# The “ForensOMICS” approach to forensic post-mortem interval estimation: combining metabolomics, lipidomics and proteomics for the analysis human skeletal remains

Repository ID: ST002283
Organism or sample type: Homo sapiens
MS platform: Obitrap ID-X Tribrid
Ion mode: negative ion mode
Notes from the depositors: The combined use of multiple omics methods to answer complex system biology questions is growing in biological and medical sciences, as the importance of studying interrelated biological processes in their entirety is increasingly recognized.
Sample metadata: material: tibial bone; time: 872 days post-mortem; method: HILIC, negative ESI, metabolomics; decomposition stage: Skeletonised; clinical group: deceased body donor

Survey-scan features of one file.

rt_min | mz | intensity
2.01 | 466.352 | 2.0e5
2.01 | 630.496 | 1.9e5
2.01 | 652.514 | 1.6e5
2.01 | 551.393 | 1.6e5
2.01 | 390.299 | 1.5e5
2.01 | 454.352 | 1.4e5
2.01 | 401.235 | 1.2e5
2.01 | 358.221 | 1.1e5
2.01 | 456.238 | 1.1e5
2.01 | 940.721 | 1.1e5
2.01 | 375.201 | 1.1e5
2.01 | 616.419 | 9.3e4
2.01 | 357.263 | 7.7e4
2.01 | 368.315 | 7.4e4
2.02 | 943.682 | 2.4e5
2.02 | 407.315 | 2.3e5
2.02 | 525.378 | 2.0e5
2.02 | 688.480 | 1.9e5
2.02 | 937.698 | 1.9e5
2.02 | 691.438 | 1.8e5
2.02 | 428.282 | 1.4e5
2.02 | 415.245 | 1.2e5
2.02 | 431.239 | 1.1e5
2.02 | 389.267 | 1.1e5
2.02 | 586.512 | 7.8e4
2.02 | 961.693 | 7.7e4
2.02 | 678.531 | 7.4e4
2.03 | 387.252 | 1.9e5
2.03 | 424.341 | 1.3e5
2.03 | 688.514 | 1.2e5
2.03 | 396.319 | 1.2e5
2.03 | 946.703 | 1.1e5
2.03 | 482.292 | 1.1e5
2.03 | 537.414 | 9.8e4
2.03 | 497.383 | 8.7e4
2.04 | 957.730 | 3.3e5
2.04 | 941.736 | 2.8e5
2.04 | 655.513 | 2.3e5
2.04 | 650.534 | 1.9e5
2.04 | 669.504 | 1.7e5
